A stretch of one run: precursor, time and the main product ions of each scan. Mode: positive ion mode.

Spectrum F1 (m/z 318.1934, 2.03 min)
310.1373  68
302.1851  53
301.1717  217
300.1743  1000
282.1617  131
256.1220  114
255.1178  177
254.1424  86
249.0992  75
245.1356  143
244.1696  348
227.1250  514
226.1603  153
217.1326  82
186.0886  82
181.0990  153
176.1048  68
153.1039  244
147.1165  259
130.0845  99
128.1122  102
125.0717  74
120.0812  180
117.0632  53
116.0722  92
102.0960  231
84.0869  123
70.0687  196

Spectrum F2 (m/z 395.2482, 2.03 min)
363.1774  111
339.2026  76
327.1468  63
322.1768  127
314.1663  90
294.1939  61
282.1082  80
267.1309  213
266.1306  1000
250.1054  117
249.1004  499
248.1177  106
238.1358  67
235.1226  70
233.0969  67
226.1223  170
221.1056  71
220.1256  133
217.1242  515
209.1048  64
199.1076  158
181.0944  116
156.0971  68
155.0970  672
136.0825  66
110.0748  743
86.0969  61
70.0682  208

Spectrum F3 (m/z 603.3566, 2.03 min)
504.2479  42
457.2545  21
408.1885  18
407.1973  57
360.1944  48
342.1891  13
326.1801  13
261.1291  47
246.1406  16
245.1355  107
244.1342  1000
234.1358  12
233.1332  61
227.1080  34
226.1248  15
203.1033  18
198.1331  23
197.1319  182
169.1389  78
147.0798  78
136.0771  25
70.0688  17

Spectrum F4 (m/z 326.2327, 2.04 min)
322.1779  89
321.1959  89
303.1721  84
296.1652  115
277.1858  139
276.1704  310
247.9937  102
229.1572  442
228.1119  71
226.1270  76
215.1486  97
213.1283  197
211.1342  71
210.1035  91
208.1114  359
207.1022  93
191.0811  136
185.1625  141
184.1517  100
183.1535  1000
180.1093  104
172.0486  119
169.1373  74
159.0864  69
118.0791  74
116.0774  344
87.1078  76
86.0994  121

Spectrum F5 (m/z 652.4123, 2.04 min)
635.3564  42
634.3585  166
436.2737  31
427.2611  60
419.2299  62
391.2417  45
340.2122  67
339.2074  248
322.1792  119
321.1961  100
317.1817  32
315.1806  145
314.1760  1000
276.1742  60
244.1321  29
226.1219  108
218.1210  49
217.1219  291
213.1307  39
212.1596  34
211.1490  50
209.0994  57
208.1126  159
198.1272  56
195.1149  31
183.1500  47
181.1010  50
180.1195  44

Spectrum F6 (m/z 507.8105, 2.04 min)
491.2417  160
476.2586  134
474.2141  272
473.2272  223
446.2173  168
363.1856  377
346.1595  368
345.1721  241
339.2003  147
328.6871  204
328.1828  130
322.1850  138
315.1738  155
314.1762  683
300.1504  123
296.1677  191
266.1286  457
246.1302  160
235.1221  204
226.1241  125
218.1275  219
217.1206  1000
213.1344  240
208.1084  209
195.1201  132
191.0843  262
166.0662  121
70.0699  206

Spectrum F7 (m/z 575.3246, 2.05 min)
514.2822  112
429.2086  325
428.2171  1000
415.8142  122
360.9517  99
346.1503  99
332.1669  196
331.1670  382
323.1733  109
246.1388  129
245.1310  377
244.1362  198
243.1392  213
234.1170  151
230.1139  156
229.1558  99
226.1244  196
218.1316  189
217.1334  585
216.1343  99
213.0968  218
211.1064  102
198.1292  104
197.1374  174
155.0989  114
121.0892  112
120.0824  134
116.0790  97

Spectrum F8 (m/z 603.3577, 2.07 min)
505.2475  15
504.2504  71
457.2430  27
408.2051  14
407.1964  81
376.1747  10
361.1995  17
360.1936  47
342.1844  27
262.1343  11
261.1260  77
246.1428  15
245.1353  77
244.1347  1000
234.1370  16
233.1309  48
230.1114  10
228.1144  21
227.1066  59
217.1174  16
199.1098  15
198.1344  25
197.1321  138
169.1368  127
147.0810  118
136.0795  83
130.0544  13
70.0695  32

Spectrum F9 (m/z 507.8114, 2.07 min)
491.2384  139
476.2672  112
474.2114  302
473.2207  131
363.1819  249
346.1543  379
345.1725  241
337.1950  149
328.6964  100
328.1888  169
314.1750  489
296.1651  116
266.1292  525
249.1054  129
246.1325  142
238.1224  165
237.1215  287
226.1205  99
218.1285  84
217.1229  1000
213.1227  155
209.0995  122
208.1115  176
191.0891  165
181.0999  118
155.0954  118
110.0751  176
84.0478  119

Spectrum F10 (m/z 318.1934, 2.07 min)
316.2114  42
300.1740  1000
263.1454  67
256.1329  60
255.1172  47
244.1690  208
236.0691  56
227.1240  393
217.1405  152
204.1227  45
197.1015  42
182.1171  52
181.1014  133
165.0752  48
158.0617  68
153.1026  111
146.0666  44
136.0805  71
125.0745  137
123.1200  82
120.0832  99
116.0566  49
115.0445  85
110.0743  64
102.0941  301
95.0877  59
84.0828  93
81.0741  55

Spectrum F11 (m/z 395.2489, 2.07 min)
363.1820  101
345.1716  226
339.2130  99
334.1945  124
328.1431  117
322.1857  128
314.1788  85
267.1347  142
266.1304  1000
249.1052  383
248.1251  128
238.1288  117
235.1284  127
227.1055  80
225.1374  91
217.1223  536
211.1499  109
195.1140  98
183.1510  77
178.1408  105
176.0921  96
166.0676  137
156.0995  108
155.0955  848
149.0811  83
110.0753  895
86.0973  99
70.0706  85

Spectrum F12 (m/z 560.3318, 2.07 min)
344.1811  27
330.2090  47
245.1204  42
244.1314  10
232.1039  51
231.1021  434
229.1563  11
219.1241  17
218.1256  95
217.1218  1000
211.1413  15
204.1082  21
203.1060  335
199.1098  35
187.0784  11
186.0975  13
185.0947  22
168.0678  50
158.0831  17
141.0780  12
140.0725  14
130.0581  11
116.0723  10
86.0992  29
70.0692  26

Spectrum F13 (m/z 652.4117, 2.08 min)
635.3564  46
634.3560  95
589.6204  34
493.6580  47
452.3687  34
436.2572  35
432.8707  37
427.2527  33
419.2372  32
391.2442  40
373.2256  36
340.2082  39
339.2034  316
322.1836  126
321.1964  66
315.1788  179
314.1750  1000
276.1693  79
244.1575  34
226.1219  130
217.1221  335
208.1091  176
195.1172  78
191.0870  39
185.0988  46
181.1000  54
180.1142  101
70.0689  46

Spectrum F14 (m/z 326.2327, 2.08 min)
322.1818  84
276.1720  151
261.8441  88
253.0892  75
251.1459  73
230.1543  63
229.1591  1000
217.0529  61
215.1375  183
213.1223  187
211.0962  65
209.1070  75
199.1309  65
191.0341  61
190.0377  122
185.1682  149
183.1486  236
181.1015  120
172.0449  155
120.0831  75
116.0723  86
114.1040  77
113.1246  83
94.0649  71
86.1010  145
72.0839  106
71.0701  65
70.0681  155

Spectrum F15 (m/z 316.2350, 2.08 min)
301.1779  179
300.1750  1000
255.1133  152
244.1691  672
241.1259  119
229.1260  104
228.1211  248
227.1240  541
225.1661  107
217.1322  122
215.0572  161
210.1185  107
209.1715  104
199.1170  113
185.0728  104
181.1012  152
158.0629  164
155.1232  239
153.1075  424
147.1170  158
135.0964  110
130.0849  215
125.0711  230
120.0878  140
116.0749  104
84.0828  227
70.0663  233
69.0747  99

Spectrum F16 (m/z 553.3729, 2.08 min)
476.2663  19
407.2723  32
343.2006  23
327.1684  102
310.2140  143
285.1680  20
282.2155  21
264.2115  32
246.1204  28
245.1311  144
244.1329  1000
237.1338  22
230.1269  40
229.1533  25
227.1089  78
213.0966  63
212.1061  303
211.1476  288
201.1329  56
197.1385  19
183.1510  81
169.1371  28
167.0866  36
148.0842  26
147.0813  119
141.1097  24
98.0629  23
70.0689  33

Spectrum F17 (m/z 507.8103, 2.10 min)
491.2355  120
474.2130  210
473.2238  157
446.2156  78
364.1875  101
363.1784  353
346.1572  178
345.1687  215
337.7018  80
318.1571  75
315.1766  99
314.1742  645
300.1487  90
272.1428  127
266.1295  362
246.1267  73
237.1178  87
235.1258  170
226.1160  82
218.1239  85
217.1219  1000
213.1285  345
209.0959  164
208.1146  162
191.0856  153
155.0941  156
110.0768  178
84.0478  108

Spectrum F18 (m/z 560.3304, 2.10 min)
499.0401  33
442.7939  33
392.1740  46
330.2025  73
328.1737  29
312.1840  44
263.1396  29
246.1152  38
245.1210  120
244.1370  62
242.0670  28
232.1045  42
231.1009  411
225.1277  37
218.1183  63
217.1223  1000
207.1206  27
204.1041  43
203.1082  251
201.1250  43
199.1165  44
185.1052  43
169.1029  49
168.0614  30
140.0754  41
120.0863  65
102.0604  27
86.0910  26

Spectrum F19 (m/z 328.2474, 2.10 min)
231.1644  70
230.1647  145
229.1586  1000
220.1251  34
216.1426  37
215.1447  168
213.1239  127
211.1397  41
209.1059  31
185.1641  36
184.1559  73
183.1539  108
179.1121  33
174.0469  33
171.1328  37
169.1374  192
167.1273  34
159.1347  53
153.1453  36
141.0642  34
133.0799  39
127.0395  36
120.0545  33
86.0995  100
84.0478  37
72.0832  62
71.0701  31
70.0674  109

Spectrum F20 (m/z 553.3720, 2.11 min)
440.2545  11
407.2484  13
387.6597  16
343.2008  21
329.1793  13
327.1739  13
311.2049  12
310.2156  38
292.2064  16
282.1512  11
264.2114  17
245.1369  107
244.1335  1000
230.1172  31
229.1602  42
227.1062  49
212.1046  30
211.1491  219
184.1226  12
183.1530  109
181.1053  11
173.0896  12
169.1370  31
166.1287  11
147.0804  107
130.0513  17
126.0572  13
70.0706  17

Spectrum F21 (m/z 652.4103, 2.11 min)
635.3651  65
634.3537  73
568.3626  60
505.3109  58
441.2393  50
436.2590  177
427.2536  138
377.1766  50
363.6698  50
340.2150  57
339.2019  250
323.1814  55
321.1913  159
315.1776  123
314.1746  1000
264.1492  54
244.1307  84
226.1267  119
217.1195  382
213.1265  76
211.1435  140
208.9502  57
208.1082  123
207.1054  125
198.1278  153
181.1000  122
153.1374  49
70.0688  131

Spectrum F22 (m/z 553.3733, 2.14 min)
440.2556  14
415.2295  13
407.2570  11
362.1816  11
343.2017  31
325.1890  11
310.2160  47
292.2023  29
282.2260  15
246.1405  21
245.1317  78
244.1338  1000
229.1580  37
227.1076  39
212.1419  25
211.1468  238
197.1350  33
193.1365  11
183.1524  103
147.0816  107
130.0554  15
70.0688  27

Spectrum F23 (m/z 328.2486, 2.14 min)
278.1075  34
244.1142  34
230.1597  151
229.1584  619
216.1433  153
215.1438  1000
212.1503  34
211.1614  41
208.1075  41
190.0309  47
186.1669  48
185.1660  68
183.1528  166
173.1398  32
169.1437  34
169.0571  36
166.1414  32
156.0778  36
147.1083  47
132.1037  70
120.0125  34
116.0804  123
112.1166  31
98.0628  42
86.1032  84
84.0477  70
72.0838  41
70.0697  107

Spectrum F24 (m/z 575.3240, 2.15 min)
575.3182  322
530.2939  85
429.2249  215
428.2152  1000
411.1997  81
366.1292  74
358.6906  72
341.1921  96
332.1972  85
331.1671  449
328.2198  87
314.1392  129
304.2021  85
246.1343  98
245.1325  411
244.1409  177
234.1072  192
230.1091  72
229.1479  109
226.1226  284
217.1396  740
216.0958  171
203.1350  72
198.1275  79
175.1015  103
169.1290  74
152.1057  68
70.0688  136

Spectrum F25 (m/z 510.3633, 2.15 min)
475.2135  111
474.2098  216
473.2203  92
388.2119  98
363.1780  131
328.1881  129
326.2072  116
314.1789  120
300.1479  109
298.1761  92
286.1331  92
272.1444  83
266.1297  140
244.1839  98
243.1392  116
237.1189  183
235.1237  157
217.1175  515
213.1276  1000
199.1509  245
197.1255  90
179.0778  83
171.1459  100
169.1350  96
166.0593  105
116.0680  118
110.0723  83
70.0670  124

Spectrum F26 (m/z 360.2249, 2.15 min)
358.1838  119
328.0698  82
318.1588  70
312.2288  98
306.1427  107
303.0944  113
296.2530  122
280.2270  131
273.1549  70
263.1348  98
250.1163  70
247.1112  82
238.1457  128
230.1663  152
229.1600  1000
226.1234  110
217.1408  119
203.1038  67
202.1265  104
181.0966  262
170.1169  82
153.1294  116
139.0951  98
138.1004  67
114.0892  98
104.0557  107
102.0539  85
86.0994  183

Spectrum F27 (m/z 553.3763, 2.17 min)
440.2523  19
343.2018  24
310.2184  44
292.2074  20
246.1379  12
245.1351  85
244.1350  1000
227.1071  39
212.1506  24
211.1486  204
197.1326  15
183.1534  122
169.1371  27
147.0808  103
130.0542  17
70.0697  21

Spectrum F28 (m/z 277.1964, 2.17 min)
264.2060  106
244.1352  241
227.1063  291
226.1238  70
212.1519  86
211.1465  716
197.1494  57
195.1507  68
194.1417  109
184.1530  163
183.1525  1000
181.1304  105
180.1460  54
169.1375  664
165.1409  56
152.1453  50
151.1328  70
147.0779  207
138.0823  49
137.0752  93
131.0542  50
130.0527  255
115.0914  73
102.0571  47
98.0623  106
86.1019  199
84.0483  111
70.0692  439

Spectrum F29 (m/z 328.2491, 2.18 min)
322.1856  55
304.1834  60
296.1767  51
276.1767  43
230.1605  44
229.1611  250
216.1442  322
215.1449  1000
201.1467  61
190.0400  43
185.0643  67
184.1462  46
183.1490  161
179.1123  47
175.0577  44
169.1459  52
161.1110  41
156.0542  66
147.1009  49
137.0879  41
130.1114  46
116.9806  52
116.0724  52
87.1079  49
86.1019  58
84.0420  43
83.0632  55
70.0677  257

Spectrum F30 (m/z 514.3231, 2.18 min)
416.2282  118
415.2178  902
397.2089  95
383.1917  136
355.1990  75
318.1720  78
302.1395  320
301.1637  61
300.1623  97
285.1313  188
284.1295  1000
266.1155  79
261.1458  95
256.1310  226
254.1585  99
244.1391  99
243.1363  348
214.1263  65
213.1229  67
211.1418  56
197.1331  180
187.0751  317
169.1377  124
159.0765  98
155.0862  706
132.1035  68
127.0894  87
70.0695  155

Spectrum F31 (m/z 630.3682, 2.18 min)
419.2069  29
415.2223  27
397.1758  29
391.1982  55
388.2071  21
387.2005  62
369.1924  41
359.2169  43
341.2049  21
338.1765  25
337.1888  22
309.2117  27
284.1208  27
274.1465  24
256.1306  27
245.1351  106
244.1332  1000
243.1357  27
240.1409  39
222.1217  31
217.1224  33
211.1477  22
199.1208  22
197.1259  22
187.1077  27
181.0969  27
147.0791  128
84.0846  34

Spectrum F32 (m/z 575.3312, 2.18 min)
558.2862  96
530.2933  132
462.2303  86
461.2483  110
447.2627  236
430.2227  116
429.2246  218
428.2148  1000
411.1902  88
350.2047  118
342.1917  160
332.1755  168
331.1659  500
314.1380  176
313.1543  164
304.2043  88
246.1306  152
245.1260  278
226.1242  246
223.1657  84
218.1367  240
217.1345  948
211.1461  116
195.1263  90
183.1488  150
126.0573  114
120.0860  260
70.0689  288

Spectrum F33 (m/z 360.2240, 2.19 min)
351.0662  70
334.1482  75
312.1923  65
278.0762  59
260.1143  62
247.1205  132
240.1472  70
230.1577  86
229.1599  1000
228.1075  91
226.1142  99
217.1357  140
216.0775  121
215.0854  151
214.1329  62
205.0620  78
193.1103  91
185.1163  110
181.0999  97
175.1252  73
172.1351  70
159.0947  73
153.1061  73
128.0764  86
125.1216  78
104.0601  81
89.0641  110
70.0719  118

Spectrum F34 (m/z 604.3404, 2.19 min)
586.2824  92
572.6263  74
490.2341  197
489.2369  700
461.2433  171
441.2415  300
423.2220  115
361.1862  75
360.1917  532
342.1821  208
332.2009  85
327.1765  154
326.1739  743
262.1285  168
261.1246  1000
247.1278  77
246.1298  82
245.1223  214
234.1352  129
233.1338  755
229.1208  202
228.1114  123
227.1052  614
201.1302  158
197.1311  537
170.1421  194
169.1384  853
136.0800  448

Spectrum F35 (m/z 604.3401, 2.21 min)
490.2379  212
489.2337  595
461.2387  217
442.2298  75
441.2381  295
362.2153  48
361.1992  108
360.1960  528
344.1876  58
342.1836  85
327.1750  151
326.1754  894
298.1840  65
262.1354  160
261.1279  1000
245.1165  130
234.1366  91
233.1312  607
229.1204  91
228.1089  82
227.1074  773
198.1336  64
197.1312  646
169.1360  692
136.0790  413
116.0755  142
72.0840  68
70.0682  174

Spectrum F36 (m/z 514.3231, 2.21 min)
416.2251  231
415.2225  1000
383.1961  170
355.2030  111
321.1733  85
318.1647  113
300.1464  81
286.1348  79
285.1332  206
284.1298  984
266.1261  126
261.1496  83
256.1331  243
254.1617  117
244.1346  93
243.1373  138
229.1573  241
218.0968  79
213.1299  162
197.1313  451
187.0766  235
186.0890  85
169.1378  314
159.0762  198
155.0864  500
141.0645  93
127.0958  128
86.0996  91

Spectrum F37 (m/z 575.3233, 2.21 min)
429.2221  182
428.2168  1000
342.1830  138
341.1834  48
332.1554  51
331.1655  547
323.1754  86
315.1394  54
314.1449  74
251.1534  65
245.1314  233
244.1385  59
234.1089  121
230.1242  53
227.1102  69
226.1262  223
223.1588  62
218.1373  51
217.1360  703
216.1020  191
213.1302  56
211.1507  71
198.1233  71
197.1260  57
195.1152  86
120.0856  100
115.0925  62
70.0690  72

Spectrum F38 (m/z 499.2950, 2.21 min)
475.2050  84
474.2129  535
447.2186  94
429.2055  113
384.1417  84
382.7188  94
363.1791  252
347.1550  151
346.1569  312
315.1853  117
314.1726  341
296.1549  127
292.1100  117
272.1346  101
266.1253  98
264.1290  89
250.0967  139
247.0717  82
218.1329  108
217.1218  1000
215.1439  120
191.0850  163
184.1508  82
181.0970  259
173.0983  163
167.1127  91
110.0724  134
93.0539  86

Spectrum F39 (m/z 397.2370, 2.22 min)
314.2186  52
313.1764  48
280.0996  48
266.1332  80
254.1859  48
248.1248  52
232.1350  56
230.1615  66
229.1580  1000
221.1101  48
212.1230  48
211.1562  44
199.1808  40
197.0864  45
183.1502  176
182.0590  40
173.0899  44
171.1164  41
156.0861  58
155.0936  63
134.0968  43
127.0972  41
116.0724  47
111.0732  54
110.0774  76
86.0967  44
71.0756  72
70.0701  120

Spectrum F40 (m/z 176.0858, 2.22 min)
174.0961  110
160.0732  110
159.0714  1000
158.0619  144
134.0658  43
131.0755  87
130.0665  265
120.0477  64
117.0496  57
116.0587  66
103.0611  139

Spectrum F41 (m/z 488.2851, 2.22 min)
485.4083  75
376.1817  149
374.2312  75
346.2222  79
342.1971  110
341.1844  595
325.1674  68
296.1549  87
294.1509  98
281.1567  71
254.1554  66
246.1278  129
245.1232  494
244.1319  905
233.1273  118
229.1630  77
228.1317  66
217.1376  1000
211.1412  81
195.1086  68
183.1529  110
167.1210  100
166.0939  73
147.0788  203
120.0898  203
112.1101  75
98.0630  68
70.0690  156

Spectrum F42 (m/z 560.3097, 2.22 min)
497.1489  39
493.7578  44
418.0148  53
413.2325  60
392.1819  87
364.6679  41
360.1864  78
316.1632  81
298.1615  61
290.1632  45
284.1281  46
264.1393  47
263.1354  39
246.1189  160
245.1180  1000
244.1347  40
231.1067  61
229.1630  39
227.1089  67
217.1372  84
215.1416  97
170.0757  39
169.1032  223
141.1052  154
120.0826  41
114.0554  40
91.0602  51
70.0685  68

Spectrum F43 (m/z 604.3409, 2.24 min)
490.2474  125
489.2394  541
461.2473  133
442.2429  133
441.2365  252
390.1712  64
361.1960  136
360.1960  442
343.1880  97
342.1902  131
327.1778  140
326.1743  783
298.1834  71
293.1171  112
262.1300  144
261.1281  1000
245.1181  115
234.1348  60
233.1320  790
229.1224  116
228.1077  74
227.1058  881
209.0966  57
201.1233  78
197.1326  468
169.1379  800
136.0790  405
116.0738  229

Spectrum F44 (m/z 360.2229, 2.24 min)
315.0745  17
312.1937  63
263.1425  33
248.1700  16
245.1517  14
239.1476  17
232.1620  17
231.1498  14
230.1590  190
229.1584  1000
226.1240  19
223.0480  16
217.1363  27
211.1489  15
208.1130  19
203.0680  16
201.1227  41
189.1362  14
189.0661  14
183.1505  50
181.1004  50
169.0880  15
153.1062  17
120.0852  24
116.0741  32
104.0562  86
86.0642  14
70.0705  102

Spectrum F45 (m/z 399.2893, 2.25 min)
385.1295  42
314.1813  39
284.1576  50
272.1711  41
268.1013  42
266.1011  39
249.1309  39
244.0551  37
238.1168  44
230.1677  80
229.1570  1000
226.1623  55
219.0865  49
213.1211  44
211.0938  60
195.1354  44
185.1252  44
183.1530  161
182.0849  41
178.1327  44
157.1471  60
155.0923  39
143.1216  239
132.0894  52
102.0542  42
99.0566  60
84.0538  60
70.0674  39

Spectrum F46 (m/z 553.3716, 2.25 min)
440.2543  133
343.2084  82
326.2055  80
325.2082  64
310.2261  68
309.1659  72
292.1937  54
275.1132  50
272.0926  52
264.1562  67
245.1202  482
244.1325  1000
240.1375  66
239.1470  64
230.1232  232
229.1588  325
228.1341  89
226.1208  71
213.1259  232
211.1466  322
210.1595  53
199.1105  120
196.0614  53
184.1160  58
183.1522  164
148.0612  53
147.0779  177
136.0824  79

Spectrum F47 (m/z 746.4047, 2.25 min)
728.3567  107
683.3534  196
682.3651  463
620.3062  111
488.2900  104
486.2708  122
475.1975  222
439.2207  137
428.2224  156
411.2110  104
391.2303  248
356.1224  241
352.6688  174
345.1794  119
322.1717  107
318.1255  115
293.1461  104
245.1410  156
244.1696  893
231.0874  104
226.1577  144
217.1366  1000
199.1629  119
197.1529  111
167.0847  107
148.0690  144
147.1087  107
86.0937  122

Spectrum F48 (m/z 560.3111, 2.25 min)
489.2392  39
463.3217  23
433.1368  17
413.2336  14
403.6611  15
402.2536  17
392.1877  45
391.1953  15
374.1708  18
360.1932  27
352.1662  19
316.1703  60
313.0822  15
298.1661  60
288.1748  38
285.1195  17
263.1397  25
246.1229  117
245.1176  1000
229.1560  25
218.1346  16
217.1356  93
181.0971  18
169.1010  242
141.1055  94
120.0861  85
86.0997  25
70.0682  88

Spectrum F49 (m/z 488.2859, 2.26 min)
392.1846  45
374.2192  61
342.1844  99
341.1870  728
306.1324  75
279.1297  66
262.0979  46
260.0220  44
254.1047  45
245.1271  250
244.1332  1000
243.1427  53
233.1340  133
218.1440  107
217.1368  485
211.1569  67
203.1043  54
202.1244  48
201.1288  48
200.1176  59
197.0724  44
167.1186  43
148.0922  48
147.0801  205
120.0852  203
102.0606  43
70.0690  76
69.9677  44

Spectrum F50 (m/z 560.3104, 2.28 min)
489.2383  12
413.2242  12
411.0851  10
392.1844  55
360.2048  24
316.1702  63
299.1690  11
298.1569  50
263.1382  10
247.1198  29
246.1221  75
245.1186  1000
230.1089  12
227.1164  16
222.1069  11
217.1367  103
201.1268  13
170.1048  30
169.1016  264
148.0672  19
142.1054  11
141.1055  138
120.0838  88
98.0632  14
70.0698  27

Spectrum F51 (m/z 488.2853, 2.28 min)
385.6932  71
376.1883  97
370.0197  61
358.1611  68
342.1906  162
341.1852  1000
314.1704  58
278.1087  64
252.1073  56
246.1396  174
245.1307  659
244.1327  994
242.0679  55
241.0772  52
233.1295  156
227.1056  100
218.1438  64
217.1375  709
211.1466  83
196.1069  55
183.1328  53
147.0788  311
136.0826  92
130.0608  71
126.0648  114
120.0874  188
98.0670  53
71.0734  56

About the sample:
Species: Pseudomonas aeruginosa
Instrument: microTOF LC
Preparation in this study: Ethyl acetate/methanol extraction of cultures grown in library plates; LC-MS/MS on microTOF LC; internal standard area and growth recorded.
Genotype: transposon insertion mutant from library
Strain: PA14
Extract: ethyl acetate/methanol
Dataset: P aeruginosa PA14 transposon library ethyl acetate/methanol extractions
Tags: proteomics
MassIVE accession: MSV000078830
